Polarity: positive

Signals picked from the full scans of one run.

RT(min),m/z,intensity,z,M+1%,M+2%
6.51,279.094,5.4e4,-,-,-
6.51,298.043,3.4e4,-,-,-
6.51,284.295,2.1e4,-,-,-
6.51,321.209,1.8e4,-,-,-
6.55,383.203,1.9e5,1,14,2
6.56,411.094,3.1e4,1,29,19
6.62,464.314,1.5e5,1,20,4
6.63,508.373,2.0e4,1,25,-
6.64,548.370,2.9e4,1,29,5
6.67,510.355,3.9e4,1,23,3
6.70,371.276,3.1e4,1,21,-
6.70,350.325,1.9e4,1,23,-
6.70,327.252,3.1e5,1,14,2
6.70,283.223,1.3e5,1,12,-
6.84,452.313,1.7e4,1,25,4
6.91,524.372,5.4e4,1,24,4
7.00,425.215,2.4e5,1,15,-
7.01,214.918,8.9e5,1,4,-
7.01,84.959,7.8e5,-,-,-
7.01,232.928,8.7e4,-,-,-
7.01,298.042,2.8e4,-,-,-
7.02,341.304,1.7e4,-,-,-
7.03,482.326,2.4e5,1,18,3
7.03,504.304,3.0e4,-,-,-
7.03,464.311,1.8e4,1,22,-
7.05,281.662,8.1e4,2,25,-
7.05,524.372,9.7e5,1,21,3
7.05,546.353,1.3e5,1,22,4
7.05,104.106,8.8e4,1,5,-
7.05,524.602,4.0e4,1,7,-
7.05,608.323,1.9e4,1,32,-
7.15,550.387,3.0e4,1,28,6
7.20,303.231,3.7e5,1,16,2
7.20,341.179,1.1e5,1,17,3
7.20,285.221,2.5e4,1,20,-
7.20,359.151,2.5e4,1,23,-
7.20,325.201,1.7e4,1,32,26
7.22,466.328,8.4e5,1,17,3
7.22,488.312,6.3e4,1,22,5
7.22,466.549,3.9e4,1,4,-
7.22,468.341,2.3e4,1,16,-
7.23,252.640,2.3e4,-,-,-
7.26,526.314,3.2e4,1,21,-
7.26,485.112,3.2e4,1,40,29
7.28,279.233,6.0e4,1,15,-
7.28,317.177,1.8e4,1,18,-
7.46,329.246,6.9e5,1,18,2
7.46,367.194,1.2e5,1,17,3
7.46,373.213,6.1e4,1,19,-
7.46,385.167,5.6e4,1,21,33
7.46,311.236,4.7e4,1,22,-
7.46,351.218,2.0e4,1,32,16
7.51,214.918,9.5e5,-,-,-
7.51,84.959,7.7e5,-,-,-
7.51,332.333,1.7e4,-,-,-
7.54,237.222,3.1e4,-,-,-
7.55,735.398,5.4e5,1,36,12
7.55,742.501,3.2e5,1,34,7
7.56,714.469,2.4e5,1,35,7
7.56,473.193,1.9e5,1,20,3
7.56,307.127,6.2e4,1,13,-
7.56,719.427,3.4e6,1,43,9
7.56,719.696,1.6e5,1,22,2
7.56,743.500,7.3e4,1,30,4
7.56,719.910,5.7e4,1,19,-
7.56,720.045,3.9e4,1,44,-
7.57,741.405,7.6e4,-,-,-
7.58,717.409,2.3e5,1,37,-
7.58,343.196,1.5e5,1,16,2
7.58,118.064,2.5e4,-,-,-
7.58,669.416,1.8e4,1,38,10
7.58,305.248,2.5e6,1,18,1
7.58,287.236,2.6e5,1,18,2
7.58,349.211,1.8e5,1,16,2
7.58,782.565,1.7e5,1,35,-
7.58,361.166,1.5e5,1,20,34
7.58,269.227,8.2e4,-,-,-
7.58,780.551,6.8e4,1,36,-
7.58,808.582,5.9e4,1,36,-
7.58,305.562,4.8e4,-,-,-
7.58,221.154,4.1e4,1,13,-
7.58,327.216,2.6e4,1,31,-
7.58,235.169,2.3e4,1,19,-
7.58,359.166,2.2e4,1,20,-
7.58,733.381,1.8e4,1,46,-
7.58,687.388,1.6e4,1,40,45
7.59,760.585,8.2e4,-,-,-
7.59,270.279,2.7e4,1,17,-
7.59,806.565,2.1e4,1,36,-
7.60,368.423,5.7e4,1,23,3
7.61,282.281,2.5e4,1,21,-
7.62,425.286,1.6e4,1,23,-
7.65,331.262,1.9e5,1,19,2
7.65,387.181,2.1e4,1,19,27
7.67,375.226,3.7e4,1,19,-
7.68,263.237,5.2e5,1,14,1
7.68,782.565,4.0e5,1,34,10
7.68,337.168,1.6e5,1,18,35
7.68,808.582,1.3e5,1,37,12
7.68,245.227,1.3e5,1,16,-
7.68,281.247,3.5e4,-,-,-
7.68,319.193,3.0e4,1,18,-
7.68,727.570,2.9e4,1,34,8
7.68,804.551,2.9e4,1,38,-
7.68,335.165,2.3e4,-,-,-
7.69,780.551,1.6e5,1,36,-
7.69,325.212,5.5e4,1,16,-
7.69,725.554,5.3e4,1,36,-
7.69,806.566,5.1e4,1,38,-
7.69,393.199,2.2e4,1,19,-
7.69,850.552,2.1e4,1,38,9
7.69,461.186,1.6e4,1,22,-
7.79,282.219,3.4e4,-,-,-
7.79,512.504,3.2e4,1,31,6
7.84,307.263,6.2e4,1,18,-
7.85,363.182,2.1e4,1,23,38
7.87,90.506,4.3e4,-,-,-
7.87,488.357,3.3e4,-,-,-
7.87,559.130,2.7e4,1,49,33
7.87,98.960,1.8e4,-,-,-
7.87,91.504,1.6e4,-,-,-
7.89,141.982,3.7e4,-,-,-
7.89,139.987,1.2e5,-,-,-
7.92,184.984,1.6e4,-,-,-
7.96,361.234,2.2e4,-,-,-
7.97,494.361,4.5e4,1,23,-
7.97,516.345,1.7e4,1,25,-
8.01,385.170,6.8e4,-,-,-
8.01,279.093,5.0e4,1,19,-
8.01,125.985,3.2e4,-,-,-
8.01,333.278,1.6e4,1,22,-
8.02,338.342,8.5e4,1,20,3
8.02,540.535,2.9e4,1,34,7
8.02,406.328,2.5e5,1,18,2
8.07,758.567,3.8e4,1,38,-
8.07,786.598,3.1e4,1,37,-
8.07,761.587,2.9e4,-,-,-
8.08,198.185,7.7e4,-,-,-
8.09,395.219,1.9e4,1,19,34
8.11,196.168,2.2e5,-,-,-
8.13,581.365,2.7e4,-,-,-
8.13,703.573,2.5e4,1,39,-
8.14,780.551,2.0e5,1,36,-
8.14,808.582,1.5e5,1,36,12
8.14,725.554,9.8e4,1,36,22
8.14,806.564,6.2e4,1,35,-
8.14,493.313,4.6e4,-,-,-
8.14,413.266,2.8e4,1,23,-
8.14,832.577,1.8e4,1,36,-
8.14,380.208,1.8e4,1,21,35
8.14,782.565,4.5e5,1,32,9
8.14,537.338,3.6e4,-,-,-
8.14,804.549,3.4e4,1,37,-
8.14,850.551,2.4e4,1,40,9
8.14,495.246,2.1e4,1,20,-
8.14,265.250,2.1e4,1,21,-
8.14,625.391,1.8e4,1,32,7
8.14,756.546,1.7e4,1,35,-
8.18,197.172,2.4e4,-,-,-
8.18,194.153,1.9e4,-,-,-
8.21,310.310,3.0e4,-,-,-
8.22,284.292,3.4e4,1,17,-
8.24,473.263,2.7e4,-,-,-
8.41,663.452,1.8e4,-,-,-
8.42,299.137,5.4e4,1,16,-
8.42,585.269,2.2e4,1,28,6
8.42,607.249,1.8e4,1,33,8
8.43,708.506,2.4e4,-,-,-
8.48,688.534,2.0e4,1,39,9
8.50,644.507,2.3e4,1,37,-
8.50,649.462,1.8e4,1,33,8
8.51,216.918,2.4e4,-,-,-
8.51,209.201,2.3e4,-,-,-
8.51,284.297,1.9e4,1,21,-
8.51,600.481,2.7e4,1,28,6
8.52,561.412,5.2e4,1,30,-
8.52,517.386,5.0e4,1,28,5
8.52,605.438,4.0e4,1,32,-
8.52,556.455,2.0e4,1,32,6
8.52,473.359,2.4e4,1,28,4
8.59,391.283,7.3e4,1,21,-
8.59,149.023,1.9e4,-,-,-
8.59,413.266,1.1e6,1,18,2
8.59,413.474,4.7e4,1,10,-
8.69,234.040,2.3e4,-,-,-
8.75,338.342,1.7e5,1,18,2
8.83,312.326,1.7e4,1,20,4
8.85,441.298,1.6e4,1,25,-
9.00,304.301,4.9e4,-,-,-
9.00,284.296,2.6e4,-,-,-
9.00,209.201,1.9e4,-,-,-
9.37,149.931,2.8e4,-,-,-
9.50,209.202,2.1e4,-,-,-
9.50,332.332,1.7e4,-,-,-
9.52,147.931,2.9e4,-,-,-
9.72,217.107,1.8e4,-,-,-
9.82,217.104,1.8e4,-,-,-
10.00,279.094,5.1e4,1,19,-
10.00,304.300,4.3e4,-,-,-
10.00,332.332,1.7e4,-,-,-
10.03,217.104,1.9e4,-,-,-
10.50,123.092,1.9e4,-,-,-
10.50,279.093,4.1e4,1,18,-
10.51,111.092,3.3e4,1,6,-
10.51,138.103,1.9e4,-,-,-
10.52,124.088,7.2e5,-,-,-
10.52,125.086,4.5e4,-,-,-
10.52,166.107,2.3e4,-,-,-
10.52,97.076,1.7e4,-,-,-
10.53,118.123,3.3e4,1,6,-
10.55,102.128,5.4e4,1,6,-
10.57,229.141,1.6e4,-,-,-
10.58,144.984,2.3e6,-,-,-
10.58,103.958,1.2e6,1,1,43
10.58,146.982,8.9e5,1,3,-
10.58,145.984,6.4e4,-,-,-
10.58,413.265,3.6e4,1,20,-
10.58,106.059,2.7e4,1,8,-
10.58,361.235,2.5e4,1,18,-
10.58,359.240,1.9e4,-,-,-
10.58,149.931,1.7e4,-,-,-
10.58,493.314,9.8e4,1,23,4
10.58,449.287,9.1e4,1,20,3
10.58,537.337,8.2e4,1,26,-
10.58,405.261,7.4e4,1,20,3
10.58,581.366,6.6e4,1,27,-
10.58,625.390,4.0e4,1,29,-
10.58,217.107,2.9e4,-,-,-
10.59,261.130,6.9e4,1,8,-
10.59,165.113,4.1e4,-,-,-
10.59,669.417,2.4e4,1,31,-
10.59,148.086,1.6e4,-,-,-
10.59,247.167,2.1e5,-,-,-
10.59,850.552,2.1e5,1,35,8
10.59,349.184,1.5e5,1,12,-
10.59,305.158,1.1e5,-,-,-
10.59,876.568,7.7e4,1,40,12
10.59,393.209,4.2e4,-,-,-
10.59,309.089,4.1e4,-,-,-
10.59,432.167,3.3e4,-,-,-
10.59,110.071,2.1e4,-,-,-
10.59,184.986,1.7e4,-,-,-
10.60,782.565,1.9e6,1,35,11
10.60,808.582,8.2e5,1,36,26
10.60,780.552,1.3e5,1,36,-
10.60,832.578,1.1e5,1,41,-
10.60,230.141,1.0e5,-,-,-
10.60,798.539,8.3e4,-,-,-
10.60,725.554,6.8e4,1,35,-
10.60,782.850,5.8e4,-,-,-
10.60,806.562,5.8e4,1,29,-
10.60,768.580,5.1e4,-,-,-
10.60,756.543,5.0e4,-,-,-
10.60,794.596,4.7e4,1,30,-
10.60,766.574,4.4e4,-,-,-
10.60,824.550,4.1e4,1,36,-
10.60,723.489,1.9e4,-,-,-
10.60,816.582,1.8e4,-,-,-
10.60,848.536,1.8e4,1,38,-
10.60,163.097,1.7e4,-,-,-
10.60,760.586,1.6e6,1,36,6
10.60,786.600,7.4e5,1,33,-
10.60,214.918,5.5e5,1,3,-
10.60,255.945,1.8e5,-,-,-
10.60,758.565,1.3e5,1,33,-
10.60,703.571,7.5e4,1,37,20
10.60,232.927,6.3e4,-,-,-
10.60,344.873,6.3e4,-,-,-
10.60,746.596,6.2e4,1,38,-
10.60,198.940,5.6e4,1,21,-
10.60,273.917,5.2e4,-,-,-
10.60,844.536,5.0e4,1,42,-
10.60,474.832,4.1e4,-,-,-
10.60,494.810,3.6e4,-,-,-
10.60,772.614,3.1e4,-,-,-
10.60,216.950,2.3e4,-,-,-
10.60,870.550,2.3e4,-,-,-
10.60,793.070,2.2e4,-,-,-
10.60,458.855,2.2e4,-,-,-
10.60,328.896,1.9e4,-,-,-
10.60,735.574,1.7e4,-,-,-
10.60,362.885,1.6e4,-,-,-
10.61,139.990,5.5e5,1,5,32
10.61,399.772,2.9e5,2,43,-
10.61,412.780,1.5e5,2,44,-
10.61,478.330,1.1e5,1,24,5
10.61,98.962,1.0e5,-,-,-
10.61,504.343,6.7e4,1,27,-
10.61,464.750,5.7e4,2,47,-
10.61,371.265,4.9e4,1,29,-
10.61,744.594,4.7e4,-,-,-
10.61,247.894,4.3e4,-,-,-
10.61,100.957,4.3e4,-,-,-
10.61,391.776,3.8e4,-,-,-
10.61,506.361,3.8e4,1,27,-
10.61,398.762,3.3e4,-,-,-
10.61,424.780,3.1e4,1,46,-
10.61,321.211,2.9e4,1,17,-
10.61,477.759,2.7e4,-,-,-
10.61,413.786,2.3e4,-,-,-
10.61,404.788,2.2e4,2,42,-
10.61,392.283,2.2e4,-,-,-
10.61,362.234,2.1e4,-,-,-
10.61,143.982,2.1e4,-,-,-
10.61,167.986,1.8e4,-,-,-
10.61,242.913,1.8e4,-,-,-
10.61,331.844,1.6e4,-,-,-
10.61,319.193,1.6e4,-,-,-
10.61,271.916,5.2e4,-,-,-
10.61,230.889,4.9e4,-,-,-
10.61,275.888,2.3e4,-,-,-
10.61,124.957,2.1e4,-,-,-
10.61,112.978,2.1e4,-,-,-
10.61,299.889,1.7e4,-,-,-
10.61,577.517,1.7e4,-,-,-
10.61,603.536,1.7e4,1,46,-
10.62,137.987,7.9e4,1,15,-
10.62,165.987,5.2e4,-,-,-
10.62,90.508,4.0e4,-,-,-
10.62,163.991,2.8e4,-,-,-
10.62,91.506,1.6e4,-,-,-
10.62,627.536,1.6e4,-,-,-
10.63,96.962,5.5e4,-,-,-
10.63,225.911,3.0e4,-,-,-
10.63,131.931,2.9e4,-,-,-
10.63,174.956,2.7e4,-,-,-
10.63,115.964,1.8e4,-,-,-
10.64,142.978,5.3e4,-,-,-
10.64,172.957,4.9e4,-,-,-
10.64,225.914,2.9e4,-,-,-
10.64,241.884,2.6e4,-,-,-
10.64,111.984,1.9e4,-,-,-
10.64,81.522,4.1e4,-,-,-
10.64,184.002,2.0e4,-,-,-
10.65,89.508,4.6e4,-,-,-
10.66,128.951,2.2e5,1,3,-
10.66,169.978,3.3e4,-,-,-
10.67,125.987,2.6e5,-,-,-
10.67,158.963,9.8e4,-,-,-
10.69,123.040,1.8e4,-,-,-
10.69,97.992,7.7e4,-,-,-
10.69,112.957,2.8e4,-,-,-
10.70,167.013,2.6e4,-,-,-
10.70,260.925,2.4e4,-,-,-
10.70,130.967,3.2e5,1,3,-
10.70,219.899,3.2e4,-,-,-
10.73,171.992,1.7e4,-,-,-
10.74,208.945,3.1e4,-,-,-
10.89,154.991,7.6e4,-,-,-
10.91,271.920,2.3e4,-,-,-
10.92,113.964,3.9e5,1,3,-
10.94,271.916,2.2e4,-,-,-
11.00,214.918,1.0e6,-,-,-
11.00,84.959,8.8e5,-,-,-
11.00,298.043,7.5e4,-,-,-
11.00,279.094,5.4e4,-,-,-
11.00,88.951,2.3e4,-,-,-
11.00,198.939,1.9e4,-,-,-
11.01,182.985,4.8e4,-,-,-
11.01,287.889,2.1e4,-,-,-
11.01,141.960,3.2e5,-,-,-
11.02,236.073,1.7e4,-,-,-
11.20,236.073,2.7e4,-,-,-
11.50,214.918,9.5e5,1,0,-
11.50,84.959,9.1e5,1,1,-
11.50,344.878,1.7e5,-,-,-
11.50,298.043,1.0e5,1,13,-
11.50,232.928,9.3e4,-,-,-
11.50,279.094,5.3e4,-,-,-
11.50,316.054,3.6e4,-,-,-
11.50,88.952,2.6e4,-,-,-
11.50,77.038,1.9e4,-,-,-
11.51,236.073,3.8e4,1,10,-
11.63,236.070,3.5e4,-,-,-
11.64,158.027,2.6e4,-,-,-
11.79,236.070,3.6e4,-,-,-
